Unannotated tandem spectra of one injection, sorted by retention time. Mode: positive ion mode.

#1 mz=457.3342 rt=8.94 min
abundant [30-100%]: 129.988, 131.066, 149.972, 184.894, 186.997, 211.991, 293.995, 313.875, 326.739, 405.997

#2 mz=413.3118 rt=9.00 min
abundant [30-100%]: 152.170, 180.975, 181.114, 262.983, 292.263, 330.250, 352.359, 354.104, 370.140, 371.231

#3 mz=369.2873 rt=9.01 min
abundant [30-100%]: 104.991, 173.012, 215.008, 221.082, 228.903, 251.014, 255.044, 257.060, 302.149, 367.189

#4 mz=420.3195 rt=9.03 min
abundant [30-100%]: 171.139, 175.034, 186.997 | less abundant [5-30%]: 104.992, 123.862, 156.135, 172.139, 174.018, 176.033, 219.121

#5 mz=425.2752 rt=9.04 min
abundant [30-100%]: 104.992, 133.114, 177.056, 182.949, 213.015, 259.119, 262.980, 272.035, 385.184, 386.981

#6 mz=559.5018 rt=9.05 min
abundant [30-100%]: 559.509 | less abundant [5-30%]: 149.027, 173.060, 184.975, 193.086, 214.224, 228.984, 290.715, 415.955, 479.308

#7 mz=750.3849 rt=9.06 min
abundant [30-100%]: 709.375, 710.378, 711.380, 712.375 | less abundant [5-30%]: 135.104, 187.007, 233.116, 269.000, 693.331, 711.454

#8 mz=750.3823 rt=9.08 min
abundant [30-100%]: 709.379, 710.384, 711.378 | less abundant [5-30%]: 269.001, 313.312, 434.020, 566.248, 613.866, 693.355, 712.377

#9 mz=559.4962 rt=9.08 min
abundant [30-100%]: 107.968, 163.966, 164.923, 172.977, 187.007, 219.033, 238.998, 309.907, 311.085, 412.984

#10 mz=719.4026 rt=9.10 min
abundant [30-100%]: 129.989, 160.098, 161.079, 217.106, 228.983, 257.048, 269.001, 392.986, 395.920, 517.372

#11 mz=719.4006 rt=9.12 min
abundant [30-100%]: 149.063, 186.990, 226.876, 228.982, 229.993, 254.985, 269.006, 393.932, 441.227, 601.400

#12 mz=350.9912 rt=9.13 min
abundant [30-100%]: 104.991, 186.995 | less abundant [5-30%]: 147.103, 184.888, 184.923, 184.978, 219.890, 266.894, 268.995, 305.105

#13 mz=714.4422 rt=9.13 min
abundant [30-100%]: 159.076, 228.981, 269.013, 307.130, 390.888, 473.191 | less abundant [5-30%]: 129.987, 304.971, 310.005, 325.130

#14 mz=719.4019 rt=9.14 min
abundant [30-100%]: 186.997, 187.997, 268.990, 269.992, 308.878, 324.838, 334.961, 361.111, 594.951, 621.843

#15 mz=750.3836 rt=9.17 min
abundant [30-100%]: 709.376, 710.378, 711.373 | less abundant [5-30%]: 186.995, 227.202, 371.166, 433.005, 685.440, 712.371, 713.381

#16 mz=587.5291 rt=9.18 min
abundant [30-100%]: 161.111, 176.044, 200.174, 266.887, 289.079, 371.156, 415.123, 450.951, 511.171, 585.522

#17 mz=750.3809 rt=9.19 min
abundant [30-100%]: 709.371, 710.373, 711.379 | less abundant [5-30%]: 104.993, 151.068, 578.846, 681.467, 693.347, 712.376, 713.380

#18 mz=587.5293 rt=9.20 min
abundant [30-100%]: 175.030, 175.056, 177.008, 179.091, 319.903, 343.227, 387.776, 469.908, 584.342, 585.541

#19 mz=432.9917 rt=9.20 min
abundant [30-100%]: 104.992, 186.996 | less abundant [5-30%]: 118.974, 123.982, 128.958, 184.887, 188.001, 268.999, 351.017, 415.257

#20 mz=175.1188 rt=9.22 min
abundant [30-100%]: 131.061, 132.068 | less abundant [5-30%]: 73.014, 106.063, 119.060, 133.073, 134.072, 145.076, 159.092, 173.112

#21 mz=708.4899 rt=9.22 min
abundant [30-100%]: 495.268, 496.268, 551.328, 552.332, 607.395, 608.390, 663.457, 664.462 | less abundant [5-30%]: 228.985, 439.205

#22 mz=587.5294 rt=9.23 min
abundant [30-100%]: 133.084, 147.082, 197.225, 258.917, 328.334, 339.029, 344.988, 361.984, 425.216, 449.863

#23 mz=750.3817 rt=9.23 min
abundant [30-100%]: 709.376, 710.383, 711.380 | less abundant [5-30%]: 227.196, 228.204, 228.986, 268.996, 709.470, 712.397, 713.367

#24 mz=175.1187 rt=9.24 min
abundant [30-100%]: 132.069 | less abundant [5-30%]: 119.058, 131.061, 133.072, 145.077, 159.091, 160.099 | low abundance [0-5%]: 72.001, 85.881, 132.004

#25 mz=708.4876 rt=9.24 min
abundant [30-100%]: 495.266, 551.328, 607.390, 663.452 | less abundant [5-30%]: 439.205, 552.326, 608.388, 609.396, 664.456, 665.463

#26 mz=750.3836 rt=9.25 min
abundant [30-100%]: 709.378, 710.378, 711.375, 712.373 | less abundant [5-30%]: 212.968, 269.001, 269.999, 294.011, 694.327, 713.372

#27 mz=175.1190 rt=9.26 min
abundant [30-100%]: 131.061, 132.067, 133.071 | less abundant [5-30%]: 81.914, 119.058, 145.076, 146.082, 147.085, 159.095, 160.098

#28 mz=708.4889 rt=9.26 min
abundant [30-100%]: 495.264, 551.329, 552.333, 607.393, 608.393, 663.453, 664.454 | less abundant [5-30%]: 439.202, 496.273, 609.406

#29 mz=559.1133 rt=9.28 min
abundant [30-100%]: 223.062, 225.058, 227.042, 228.982, 267.001, 283.050, 301.063, 356.068, 357.071, 373.100

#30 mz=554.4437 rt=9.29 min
abundant [30-100%]: 223.066, 225.046, 266.998, 281.051, 299.063, 355.069, 356.073, 357.067 | less abundant [5-30%]: 224.064, 285.013

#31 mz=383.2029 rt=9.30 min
abundant [30-100%]: 301.213 | less abundant [5-30%]: 200.138, 219.009, 219.063, 226.973, 227.024, 235.033, 256.077, 267.027, 302.219

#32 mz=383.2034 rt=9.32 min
abundant [30-100%]: 301.212 | less abundant [5-30%]: 104.994, 105.093, 147.094, 189.019, 237.031, 269.036, 270.215, 274.056, 302.217

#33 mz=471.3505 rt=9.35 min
abundant [30-100%]: 113.029, 137.062, 159.114, 173.116, 180.144, 184.896, 222.974, 262.862, 301.224, 393.203

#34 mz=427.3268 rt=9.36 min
abundant [30-100%]: 67.096, 167.106, 184.888, 184.983, 236.257, 255.197, 262.991, 302.222, 345.152, 352.013

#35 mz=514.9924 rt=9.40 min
abundant [30-100%]: 104.993, 184.889, 186.995, 268.999 | less abundant [5-30%]: 133.075, 185.898, 284.970, 348.915, 429.313, 513.410

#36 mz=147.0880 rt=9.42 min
abundant [30-100%]: 131.060, 132.069, 147.092 | less abundant [5-30%]: 92.045, 119.059, 123.969, 133.070 | low abundance [0-5%]: 107.117, 118.833, 120.063

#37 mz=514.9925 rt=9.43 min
abundant [30-100%]: 104.993, 186.997, 269.000 | less abundant [5-30%]: 106.998, 133.077, 146.172, 184.894, 187.999, 266.896, 292.951

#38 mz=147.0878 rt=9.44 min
abundant [30-100%]: 131.061, 132.068 | less abundant [5-30%]: 119.059, 133.070 | low abundance [0-5%]: 86.940, 91.039, 116.004, 120.067, 120.086, 135.105

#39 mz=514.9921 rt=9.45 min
abundant [30-100%]: 104.992, 186.998, 268.999 | less abundant [5-30%]: 147.093, 184.891, 187.993, 202.904, 266.889, 289.878, 512.287

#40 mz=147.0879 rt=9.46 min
abundant [30-100%]: 131.060, 132.068, 147.090 | less abundant [5-30%]: 92.049, 117.855, 119.060, 133.074 | low abundance [0-5%]: 87.945, 120.056, 131.970

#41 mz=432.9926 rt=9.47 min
abundant [30-100%]: 104.990, 184.890, 186.995, 268.998 | less abundant [5-30%]: 50.972, 206.981, 306.190, 307.890, 309.823, 353.263

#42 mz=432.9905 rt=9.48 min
abundant [30-100%]: 104.991, 184.893, 186.996 | less abundant [5-30%]: 86.021, 105.994, 184.975, 186.898, 188.004, 201.861, 269.000

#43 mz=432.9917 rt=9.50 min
abundant [30-100%]: 104.990, 186.997 | less abundant [5-30%]: 180.000, 184.895, 185.890, 187.045, 269.002, 270.009, 283.287, 295.010

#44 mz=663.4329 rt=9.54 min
abundant [30-100%]: 268.999, 495.261, 607.390, 661.487 | less abundant [5-30%]: 172.979, 229.991, 269.026, 311.308, 439.197, 551.319

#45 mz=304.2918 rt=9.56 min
abundant [30-100%]: 212.239 | less abundant [5-30%]: 91.054, 92.057, 184.890, 201.985, 205.043, 209.938, 212.009, 212.992, 213.251

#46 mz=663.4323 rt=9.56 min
abundant [30-100%]: 495.261, 607.380, 661.485 | less abundant [5-30%]: 244.962, 251.046, 268.994, 439.213, 496.258, 511.310, 608.392

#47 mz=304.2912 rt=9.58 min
abundant [30-100%]: 212.242 | less abundant [5-30%]: 91.053, 92.055, 113.057, 184.883, 213.246, 218.089, 236.029, 255.070, 264.179

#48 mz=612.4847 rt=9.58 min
abundant [30-100%]: 133.085, 283.282, 299.062, 299.309, 310.315, 311.312, 328.351, 355.069, 356.066, 565.574

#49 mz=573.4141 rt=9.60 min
abundant [30-100%]: 104.997, 119.057, 129.992, 145.087, 184.891, 186.993, 266.892, 343.142, 385.164, 451.899

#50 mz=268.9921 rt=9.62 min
abundant [30-100%]: 104.991 | less abundant [5-30%]: 105.011, 129.987, 133.073, 135.083, 186.995, 196.113, 207.087, 225.125, 253.165

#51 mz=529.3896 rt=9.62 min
abundant [30-100%]: 125.983, 133.082, 184.883, 186.999, 200.980, 214.009, 228.212, 293.104, 424.397, 491.083

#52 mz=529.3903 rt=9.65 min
abundant [30-100%]: 104.995, 184.883, 186.997, 200.177, 284.995, 310.327, 324.211, 345.802, 363.180, 451.328

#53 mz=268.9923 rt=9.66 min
abundant [30-100%]: 104.991 | less abundant [5-30%]: 51.903, 105.992, 184.886, 186.991, 213.125 | low abundance [0-5%]: 129.989, 188.001, 211.127, 252.197

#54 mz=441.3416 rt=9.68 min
abundant [30-100%]: 135.007, 137.139, 151.161, 184.889, 227.212, 242.856, 294.006, 319.182, 361.239, 385.159

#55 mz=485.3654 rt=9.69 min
abundant [30-100%]: 184.893, 184.982, 201.107, 225.104, 260.988, 284.846, 297.704, 323.183, 375.855, 475.060

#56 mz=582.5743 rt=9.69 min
abundant [30-100%]: 282.279, 283.283, 299.304 | less abundant [5-30%]: 186.998, 280.294, 281.296, 300.307, 525.891, 537.535, 538.541

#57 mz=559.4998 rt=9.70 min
abundant [30-100%]: 184.888, 244.955, 259.164, 329.240, 354.903, 399.208, 403.135, 539.847, 557.432, 557.500

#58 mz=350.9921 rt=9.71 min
abundant [30-100%]: 104.992, 184.889, 186.997 | less abundant [5-30%]: 154.142, 184.981, 207.136, 207.876, 211.205, 269.001, 349.195

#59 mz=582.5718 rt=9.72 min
abundant [30-100%]: 282.281, 299.307, 537.535 | less abundant [5-30%]: 104.992, 281.297, 283.284, 300.311, 301.305, 538.542, 539.545

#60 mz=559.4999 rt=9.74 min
abundant [30-100%]: 104.992, 184.894, 228.984, 282.284, 339.153, 429.306, 469.422, 557.403, 557.450, 557.492

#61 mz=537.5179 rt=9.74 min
abundant [30-100%]: 282.280 | less abundant [5-30%]: 129.988, 130.982, 184.886, 281.292, 283.281, 284.285, 299.306, 300.311, 537.525

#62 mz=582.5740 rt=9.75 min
abundant [30-100%]: 281.299, 282.280, 283.282, 299.304 | less abundant [5-30%]: 300.312, 301.312, 310.313, 537.534, 538.539 | low abundance [0-5%]: 284.287

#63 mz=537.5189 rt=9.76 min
abundant [30-100%]: 282.281, 283.284 | less abundant [5-30%]: 184.887, 281.299, 284.284, 299.308, 300.312 | low abundance [0-5%]: 254.256, 310.307, 371.166

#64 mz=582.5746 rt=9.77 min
abundant [30-100%]: 282.280, 299.307 | less abundant [5-30%]: 281.297, 283.283, 300.309, 537.533, 538.538 | low abundance [0-5%]: 187.001, 519.528, 520.508

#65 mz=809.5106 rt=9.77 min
abundant [30-100%]: 147.093 | less abundant [5-30%]: 145.072, 148.093, 204.963, 346.816, 382.294, 475.321, 483.213, 641.424, 647.373

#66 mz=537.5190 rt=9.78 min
abundant [30-100%]: 282.281 | less abundant [5-30%]: 104.990, 281.297, 283.283, 284.291, 299.307, 300.310 | low abundance [0-5%]: 129.989, 184.890, 280.763

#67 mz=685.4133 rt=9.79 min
abundant [30-100%]: 116.910, 147.090, 166.095, 231.740, 353.178, 496.282, 520.286, 574.407, 647.363, 683.251

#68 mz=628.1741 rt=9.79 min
abundant [30-100%]: 223.064, 225.058, 355.068 | less abundant [5-30%]: 267.002, 281.051, 341.017, 356.074, 357.075, 372.094, 429.093

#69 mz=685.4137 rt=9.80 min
abundant [30-100%]: 98.898, 147.088, 343.824, 519.267, 552.325, 553.341, 579.241, 582.399, 609.383, 682.503

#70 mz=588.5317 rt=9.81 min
abundant [30-100%]: 104.993, 178.064, 184.885, 186.990, 254.997, 284.290, 298.914, 299.316, 310.301, 586.939

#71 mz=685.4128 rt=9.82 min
abundant [30-100%]: 147.091, 148.102, 177.109, 253.994, 377.987, 431.894, 497.271, 518.259, 609.394, 642.410

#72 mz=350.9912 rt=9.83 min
abundant [30-100%]: 104.993, 184.890, 186.997 | less abundant [5-30%]: 94.910, 107.964, 147.091, 189.049, 269.001, 349.185, 349.248

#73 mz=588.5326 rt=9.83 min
abundant [30-100%]: 105.992, 128.953, 141.119, 175.038, 221.157, 236.982, 263.242, 281.303, 545.475, 586.564

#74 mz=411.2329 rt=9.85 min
abundant [30-100%]: 329.244 | less abundant [5-30%]: 104.991, 184.890, 273.181, 328.991, 329.810, 330.242, 355.090, 369.134, 395.260

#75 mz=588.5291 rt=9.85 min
abundant [30-100%]: 100.074, 133.091, 266.173, 283.307, 291.230, 366.820, 373.008, 382.290, 501.389, 554.550

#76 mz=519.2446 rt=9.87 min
abundant [30-100%]: 251.048, 307.108, 363.172, 364.180, 419.235, 475.301, 516.392, 517.375 | less abundant [5-30%]: 242.060, 442.387

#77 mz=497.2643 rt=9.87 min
abundant [30-100%]: 441.217, 442.222 | less abundant [5-30%]: 175.156, 219.177, 238.079, 239.160, 308.128, 414.266, 453.341, 494.551

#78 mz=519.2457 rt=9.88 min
abundant [30-100%]: 307.112, 363.172 | less abundant [5-30%]: 193.004, 251.048, 308.116, 357.155, 364.175, 419.234, 475.297, 517.361

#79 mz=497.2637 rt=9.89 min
abundant [30-100%]: 441.216, 442.231 | less abundant [5-30%]: 193.070, 253.056, 309.309, 311.899, 330.258, 435.223, 441.280, 481.358

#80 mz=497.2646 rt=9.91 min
abundant [30-100%]: 441.219, 442.218 | less abundant [5-30%]: 81.997, 130.157, 133.078, 307.113, 359.129, 385.155, 459.226, 495.575

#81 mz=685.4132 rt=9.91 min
abundant [30-100%]: 519.260, 520.264 | less abundant [5-30%]: 521.269 | low abundance [0-5%]: 519.394, 553.327, 601.268, 602.260, 609.368, 665.440, 683.267

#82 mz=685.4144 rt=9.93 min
abundant [30-100%]: 519.257 | less abundant [5-30%]: 497.269, 520.260, 521.238, 521.276, 683.259 | low abundance [0-5%]: 315.180, 329.001, 461.062, 605.400

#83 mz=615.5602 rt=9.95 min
abundant [30-100%]: 104.998, 154.110, 179.963, 187.004, 227.210, 269.003, 371.168, 421.265, 497.283, 532.354

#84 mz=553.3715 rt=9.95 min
abundant [30-100%]: 254.247, 271.280, 282.286, 299.311, 300.311, 393.187, 471.244, 550.628, 551.630, 553.370

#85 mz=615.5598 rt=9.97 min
abundant [30-100%]: 175.014, 184.902, 186.998, 358.087, 367.195, 372.168, 531.358, 531.489, 550.815, 613.408

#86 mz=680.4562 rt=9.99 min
abundant [30-100%]: 186.994, 495.263, 496.269, 519.261, 520.256, 551.325, 552.336, 607.387, 608.393, 663.449

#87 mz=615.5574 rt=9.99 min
abundant [30-100%]: 148.007, 177.109, 267.001, 368.990, 371.172, 465.317, 497.283, 528.833, 531.379, 613.430

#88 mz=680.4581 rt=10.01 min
abundant [30-100%]: 495.268, 496.268, 519.258, 551.331, 552.326, 607.389, 608.388, 663.452, 664.462 | less abundant [5-30%]: 439.207

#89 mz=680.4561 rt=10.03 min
abundant [30-100%]: 439.202, 495.266, 551.326, 607.389, 608.391, 663.454 | less abundant [5-30%]: 496.269, 519.262, 520.270, 664.460

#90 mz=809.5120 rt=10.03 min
abundant [30-100%]: 147.093 | less abundant [5-30%]: 132.068, 146.112, 148.098, 334.213, 375.891, 399.888, 510.319, 519.238, 546.382

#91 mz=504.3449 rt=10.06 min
abundant [30-100%]: 291.114, 347.178 | less abundant [5-30%]: 235.053, 292.121, 348.180, 403.243, 459.300, 460.310, 501.371, 502.386

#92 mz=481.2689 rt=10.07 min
abundant [30-100%]: 104.994, 129.988, 158.941, 159.119, 172.979, 185.885, 228.197, 237.053, 399.220, 401.205

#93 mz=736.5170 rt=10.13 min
abundant [30-100%]: 733.536, 734.544 | less abundant [5-30%]: 302.223, 311.183, 333.737, 349.916, 357.169, 381.234, 552.320, 569.395

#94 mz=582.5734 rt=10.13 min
abundant [30-100%]: 282.282, 299.306 | less abundant [5-30%]: 185.157, 235.207, 281.298, 283.283, 284.833, 337.007, 537.538, 580.471

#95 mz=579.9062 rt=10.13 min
abundant [30-100%]: 282.280, 299.307 | less abundant [5-30%]: 245.888, 281.299, 283.286, 322.914, 325.301, 419.842, 487.330, 520.036

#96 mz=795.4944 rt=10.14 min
abundant [30-100%]: 133.077 | less abundant [5-30%]: 104.995, 134.079, 136.115, 185.902, 196.138, 330.978, 371.156, 622.425, 682.160

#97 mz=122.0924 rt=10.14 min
abundant [30-100%]: 106.065, 107.074 | less abundant [5-30%]: 54.027, 63.883, 85.942, 92.048, 94.928, 106.143, 107.861, 120.081

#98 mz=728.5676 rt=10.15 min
abundant [30-100%]: 685.434, 686.440 | less abundant [5-30%]: 104.991, 177.114, 233.190, 341.335, 385.167, 645.484, 687.438, 725.391

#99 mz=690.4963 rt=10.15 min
abundant [30-100%]: 686.454, 687.435 | less abundant [5-30%]: 268.993, 344.004, 415.781, 509.357, 512.738, 519.260, 687.359, 688.447

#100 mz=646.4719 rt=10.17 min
abundant [30-100%]: 129.988, 133.080, 291.886, 310.302, 395.758, 520.257, 532.502, 560.541, 644.471, 644.529

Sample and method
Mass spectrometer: impact
Extract: C18 solid-phase filter
Method: injection 20 uL
Material: sea surface water
Data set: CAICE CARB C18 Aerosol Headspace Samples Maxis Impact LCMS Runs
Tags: CAICE
MassIVE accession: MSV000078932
